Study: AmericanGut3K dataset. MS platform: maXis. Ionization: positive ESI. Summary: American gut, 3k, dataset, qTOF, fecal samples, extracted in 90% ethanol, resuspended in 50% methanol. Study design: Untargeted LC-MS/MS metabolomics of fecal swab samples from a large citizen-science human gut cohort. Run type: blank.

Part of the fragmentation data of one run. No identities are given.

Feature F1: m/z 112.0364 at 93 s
```
93.0211 : 100
99.0210 : 46
84.0150 : 26
90.0161 : 15
103.0221 : 10
75.0108 : 10
102.0242 : 5
106.0233 : 5
92.9994 : 4
82.9777 : 4
```

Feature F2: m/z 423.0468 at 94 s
```
377.0209 : 100
149.0131 : 58
131.0027 : 54
167.0253 : 51
386.0237 : 35
376.9538 : 20
331.9513 : 20
223.0481 : 17
376.7247 : 17
320.0048 : 16
```

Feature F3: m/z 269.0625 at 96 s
```
177.0069 : 100
195.0163 : 66
149.0106 : 61
131.0013 : 52
167.0216 : 33
197.0322 : 13
140.0329 : 12
218.0284 : 11
120.0151 : 11
190.0380 : 9
```

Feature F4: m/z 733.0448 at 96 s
```
644.0112 : 100
622.0303 : 34
115.0371 : 24
377.0216 : 19
645.9641 : 7
623.0201 : 7
130.9936 : 7
405.8876 : 6
415.9585 : 6
601.4966 : 6
```

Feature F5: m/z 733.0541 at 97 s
```
644.0095 : 100
622.0402 : 36
645.0135 : 30
377.0141 : 28
131.0017 : 24
115.0358 : 15
602.0136 : 13
623.0280 : 11
333.9548 : 10
641.0011 : 10
```

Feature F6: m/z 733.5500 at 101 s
```
644.0098 : 100
622.0296 : 25
645.0095 : 13
131.0012 : 9
115.0370 : 9
149.0133 : 9
379.0153 : 5
623.0433 : 5
357.9422 : 5
266.9115 : 4
```

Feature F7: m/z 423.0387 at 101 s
```
377.0168 : 100
149.0123 : 61
131.0020 : 36
397.0316 : 20
378.0193 : 19
386.0193 : 19
393.9695 : 15
376.7059 : 14
167.0223 : 13
308.7320 : 12
```

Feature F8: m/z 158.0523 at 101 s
```
112.0286 : 100
121.0350 : 26
93.0205 : 15
84.0163 : 6
99.0213 : 5
113.0269 : 4
125.0020 : 3
113.9639 : 3
149.0123 : 3
97.0225 : 2
```

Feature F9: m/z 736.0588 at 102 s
```
644.0114 : 100
622.0303 : 23
645.0070 : 11
115.0372 : 11
377.0200 : 10
646.0143 : 6
602.0239 : 6
623.0355 : 5
149.0125 : 5
131.0029 : 4
```

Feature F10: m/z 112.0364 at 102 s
```
93.0210 : 100
99.0202 : 35
84.0159 : 15
90.0167 : 15
102.0255 : 7
75.0099 : 5
106.0301 : 5
103.0263 : 3
85.0121 : 2
88.9546 : 2
```

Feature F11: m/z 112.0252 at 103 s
```
93.0206 : 100
112.0286 : 92
99.0210 : 61
84.0155 : 24
90.0184 : 13
106.0277 : 12
103.0234 : 12
81.0098 : 7
102.0246 : 4
85.1184 : 3
```

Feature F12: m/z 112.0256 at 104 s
```
112.0284 : 100
93.0206 : 73
99.0208 : 51
84.0151 : 17
90.0139 : 8
97.0227 : 4
108.0242 : 3
102.0253 : 2
106.0261 : 2
75.0098 : 2
```

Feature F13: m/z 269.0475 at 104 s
```
177.0075 : 100
195.0168 : 46
149.0131 : 32
131.0031 : 25
223.0523 : 25
167.0240 : 10
213.0259 : 10
196.0255 : 9
167.0080 : 7
185.0935 : 6
```

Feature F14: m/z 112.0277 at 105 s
```
112.0286 : 100
93.0209 : 73
99.0205 : 29
84.0158 : 17
90.0153 : 15
75.0105 : 7
103.0230 : 5
102.0256 : 4
81.0103 : 4
88.0167 : 2
```

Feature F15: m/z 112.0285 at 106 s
```
112.0277 : 100
93.0206 : 96
99.0203 : 49
84.0146 : 34
103.0246 : 8
75.0101 : 6
90.0155 : 6
102.0251 : 6
108.0279 : 5
94.0202 : 2
```

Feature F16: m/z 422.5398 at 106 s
```
377.0195 : 100
149.0132 : 95
386.0189 : 66
248.9202 : 42
269.9385 : 39
131.0018 : 35
167.0251 : 34
316.9419 : 20
331.9382 : 17
377.8630 : 15
```

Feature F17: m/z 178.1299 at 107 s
```
167.0217 : 100
119.0516 : 40
149.0091 : 34
131.0048 : 31
137.0236 : 20
118.0813 : 19
158.0517 : 17
155.9729 : 16
150.0130 : 13
168.0201 : 12
```

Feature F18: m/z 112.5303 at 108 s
```
93.0202 : 100
99.0208 : 40
84.0165 : 36
90.0154 : 15
97.0244 : 7
103.0234 : 5
98.8617 : 3
102.0268 : 3
88.9683 : 3
75.0099 : 3
```

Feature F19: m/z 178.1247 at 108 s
```
178.1226 : 100
119.0488 : 26
167.0293 : 11
120.0516 : 11
149.0058 : 9
114.9559 : 8
131.0007 : 7
98.9778 : 6
145.0573 : 5
142.0779 : 5
```

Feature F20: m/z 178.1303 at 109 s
```
167.0257 : 100
119.0481 : 99
149.0116 : 73
131.0018 : 54
91.0550 : 27
137.0149 : 22
100.9901 : 21
142.0364 : 20
161.9640 : 20
155.0245 : 20
```

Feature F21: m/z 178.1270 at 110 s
```
178.1240 : 100
167.0213 : 21
119.0469 : 16
149.0118 : 15
167.9720 : 11
91.0582 : 10
105.0328 : 7
151.0144 : 6
103.0369 : 6
131.0002 : 5
```

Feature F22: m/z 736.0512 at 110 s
```
644.0107 : 100
622.0239 : 23
645.0133 : 17
115.0387 : 16
623.0357 : 14
149.0153 : 10
131.0011 : 9
641.0120 : 7
622.0750 : 6
461.7986 : 5
```

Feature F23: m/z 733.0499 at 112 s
```
644.0118 : 100
622.0272 : 20
645.0123 : 18
115.0385 : 14
377.0199 : 13
386.0217 : 8
623.0370 : 6
691.2424 : 3
289.9420 : 3
377.0733 : 3
```

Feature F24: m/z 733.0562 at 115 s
```
644.0145 : 100
622.0339 : 24
377.0160 : 16
115.0383 : 12
149.0112 : 9
131.0000 : 8
645.0226 : 7
540.0137 : 5
623.0234 : 5
602.0132 : 4
```

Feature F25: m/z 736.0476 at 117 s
```
644.0107 : 100
622.0308 : 41
623.0303 : 20
377.0243 : 19
149.0127 : 18
115.0362 : 13
644.9955 : 11
540.0107 : 8
131.0020 : 7
643.9092 : 7
```

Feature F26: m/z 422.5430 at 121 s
```
377.0175 : 100
149.0116 : 48
131.0011 : 30
167.0262 : 21
376.7327 : 17
245.9398 : 15
397.0336 : 14
116.9886 : 13
317.9379 : 12
275.1341 : 11
```

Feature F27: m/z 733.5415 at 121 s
```
644.0089 : 100
622.0265 : 43
115.0370 : 20
377.0189 : 12
645.0057 : 10
131.0034 : 8
386.0211 : 8
641.0106 : 7
167.0217 : 6
373.0303 : 6
```

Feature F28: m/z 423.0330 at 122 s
```
377.0143 : 100
149.0140 : 32
167.0207 : 29
131.0007 : 29
386.0187 : 22
287.9474 : 17
413.9700 : 13
329.9552 : 12
311.9531 : 12
376.6757 : 12
```

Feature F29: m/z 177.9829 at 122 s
```
149.0161 : 100
167.0227 : 94
131.0029 : 77
119.0506 : 40
164.9745 : 33
82.9795 : 30
166.0054 : 25
98.8813 : 23
169.0025 : 20
131.9444 : 19
```

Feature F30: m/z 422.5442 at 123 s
```
377.0175 : 100
149.0109 : 62
131.0025 : 37
167.0233 : 21
82.9812 : 18
245.9357 : 17
376.4633 : 16
229.9227 : 13
397.0319 : 13
243.9428 : 11
```

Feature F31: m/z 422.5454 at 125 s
```
377.0175 : 100
131.0005 : 67
149.0108 : 63
167.0239 : 51
386.0193 : 31
331.9563 : 29
245.9406 : 26
289.9462 : 21
393.9767 : 20
186.9661 : 18
```

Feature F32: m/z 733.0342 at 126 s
```
644.0106 : 100
622.0273 : 46
377.0180 : 18
149.0111 : 17
645.0082 : 13
623.0348 : 11
131.0059 : 9
603.0374 : 8
167.0238 : 8
376.9391 : 8
```

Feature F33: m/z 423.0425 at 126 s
```
377.0176 : 100
131.0018 : 40
167.0214 : 28
149.0108 : 27
386.0226 : 24
269.9386 : 15
268.0070 : 13
376.7657 : 11
397.0309 : 10
308.8383 : 10
```

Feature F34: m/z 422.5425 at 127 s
```
377.0175 : 100
149.0120 : 90
131.0001 : 47
167.0219 : 28
351.9601 : 23
386.0242 : 21
265.9472 : 16
331.9508 : 16
132.0015 : 14
98.9820 : 12
```

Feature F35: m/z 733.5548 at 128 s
```
644.0142 : 100
622.0306 : 31
377.0202 : 17
131.0043 : 15
149.0072 : 12
645.0272 : 11
623.0341 : 10
115.0351 : 9
640.9981 : 9
562.0189 : 9
```

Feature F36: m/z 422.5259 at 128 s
```
377.0156 : 100
130.9999 : 77
149.0117 : 74
397.0263 : 36
167.0219 : 21
386.0261 : 20
393.9698 : 16
169.0168 : 15
182.9753 : 15
250.9681 : 14
```

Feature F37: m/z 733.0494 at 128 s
```
644.0036 : 100
622.0350 : 48
377.0185 : 24
645.0156 : 21
115.0369 : 15
226.9384 : 9
265.9568 : 9
562.0266 : 8
623.0242 : 8
149.0123 : 8
```

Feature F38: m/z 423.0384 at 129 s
```
377.0191 : 100
167.0222 : 90
149.0126 : 89
131.0010 : 75
247.9388 : 30
269.9368 : 30
397.0279 : 29
393.9677 : 27
164.9812 : 17
248.9795 : 17
```

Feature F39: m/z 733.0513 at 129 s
```
644.0099 : 100
622.0281 : 54
645.0171 : 18
115.0371 : 17
377.0259 : 13
149.0138 : 10
378.0228 : 10
582.0252 : 10
131.0034 : 9
248.9883 : 8
```

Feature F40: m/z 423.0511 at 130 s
```
377.0211 : 100
149.0099 : 99
131.0029 : 52
167.0210 : 28
151.0073 : 24
246.9229 : 24
100.9925 : 23
386.0219 : 22
269.9354 : 19
271.9329 : 19
```

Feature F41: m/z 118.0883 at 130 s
```
118.0857 : 100
111.0094 : 11
```

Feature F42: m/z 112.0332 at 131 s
```
93.0204 : 100
99.0209 : 43
84.0155 : 21
90.0156 : 21
75.0107 : 19
103.0236 : 10
106.0269 : 5
108.0253 : 5
102.0246 : 4
75.0437 : 4
```

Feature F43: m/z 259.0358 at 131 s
```
223.0487 : 100
131.0011 : 56
167.0221 : 39
184.9920 : 31
149.0140 : 22
166.9834 : 17
224.0466 : 10
199.9442 : 10
74.9342 : 9
98.9770 : 9
```

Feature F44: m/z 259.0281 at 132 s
```
184.9884 : 100
223.0490 : 94
131.0023 : 49
149.0172 : 33
166.9798 : 28
202.9995 : 28
167.0242 : 25
224.0492 : 16
257.2564 : 13
232.0091 : 12
```

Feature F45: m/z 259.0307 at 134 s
```
223.0477 : 100
131.0021 : 71
184.9888 : 62
149.0124 : 58
202.9962 : 41
167.0248 : 33
166.9816 : 28
259.0272 : 16
241.0607 : 11
186.9901 : 11
```

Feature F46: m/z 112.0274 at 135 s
```
112.0283 : 100
93.0200 : 93
84.0153 : 39
99.0198 : 39
90.0162 : 19
75.0083 : 8
88.0163 : 5
102.0247 : 5
97.0228 : 4
94.0218 : 3
```

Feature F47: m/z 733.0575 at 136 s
```
644.0097 : 100
622.0293 : 32
645.0106 : 18
149.0089 : 15
131.0021 : 12
377.0156 : 12
602.0107 : 8
167.0155 : 7
541.0101 : 6
643.9503 : 6
```

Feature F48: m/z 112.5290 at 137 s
```
93.0207 : 100
99.0202 : 65
84.0161 : 27
103.0233 : 13
90.0152 : 11
102.0255 : 7
75.0097 : 7
106.0269 : 6
108.0264 : 5
80.0094 : 4
```

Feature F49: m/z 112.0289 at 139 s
```
112.0285 : 100
93.0204 : 97
99.0215 : 39
75.0101 : 17
84.0160 : 14
90.0163 : 11
94.0209 : 11
98.0073 : 5
102.0267 : 5
100.9909 : 3
```

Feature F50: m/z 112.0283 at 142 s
```
112.0285 : 100
93.0204 : 94
99.0206 : 58
84.0153 : 27
90.0151 : 16
103.0253 : 7
75.0096 : 7
106.0289 : 4
108.0276 : 3
102.0274 : 3
```

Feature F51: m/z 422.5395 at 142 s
```
377.0170 : 100
149.0110 : 33
131.0011 : 32
167.0211 : 21
245.9309 : 19
373.9601 : 18
386.0237 : 18
243.9365 : 15
269.9368 : 14
396.9988 : 13
```

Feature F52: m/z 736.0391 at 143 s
```
644.0096 : 100
622.0299 : 48
645.0168 : 21
115.0382 : 15
377.0171 : 11
602.0242 : 9
131.0023 : 7
455.9854 : 7
337.8128 : 5
339.4104 : 5
```

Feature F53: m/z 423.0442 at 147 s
```
131.0020 : 100
377.0192 : 67
149.0128 : 58
247.9341 : 15
245.9518 : 14
246.9208 : 14
86.9769 : 13
266.9266 : 13
167.0202 : 11
300.9832 : 11
```

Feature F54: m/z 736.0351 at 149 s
```
644.0087 : 100
622.0269 : 46
645.0248 : 20
131.0009 : 17
377.0170 : 14
646.0144 : 13
539.9986 : 11
623.0345 : 11
149.0100 : 10
602.0145 : 9
```

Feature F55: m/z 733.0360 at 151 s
```
644.0063 : 100
622.0314 : 58
377.0185 : 29
115.0359 : 15
149.0127 : 10
499.7090 : 10
113.0035 : 7
125.9892 : 7
451.8492 : 7
459.8375 : 7
```

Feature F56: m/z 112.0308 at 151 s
```
93.0203 : 100
112.0285 : 70
99.0211 : 49
84.0152 : 23
90.0161 : 16
108.0272 : 8
103.0237 : 7
75.0104 : 7
102.0251 : 5
94.0201 : 4
```

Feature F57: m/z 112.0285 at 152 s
```
112.0288 : 100
93.0210 : 66
99.0203 : 31
84.0159 : 24
90.0151 : 7
106.0307 : 5
75.0092 : 4
102.0249 : 3
97.0221 : 2
103.0238 : 2
```

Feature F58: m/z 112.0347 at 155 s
```
93.0207 : 100
99.0206 : 41
84.0151 : 24
90.0143 : 10
106.0272 : 10
103.0240 : 6
75.0102 : 6
94.0169 : 4
102.0287 : 3
75.0434 : 2
```

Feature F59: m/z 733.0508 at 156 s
```
644.0132 : 100
377.0144 : 26
622.0307 : 25
645.0112 : 22
149.0101 : 9
115.0381 : 9
640.9890 : 7
167.0230 : 5
385.7511 : 5
558.0273 : 5
```

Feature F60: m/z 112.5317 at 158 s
```
93.0202 : 100
99.0199 : 39
75.0093 : 12
90.0154 : 8
106.0283 : 8
84.0165 : 8
81.0096 : 7
75.0426 : 5
90.9482 : 5
107.0127 : 3
```
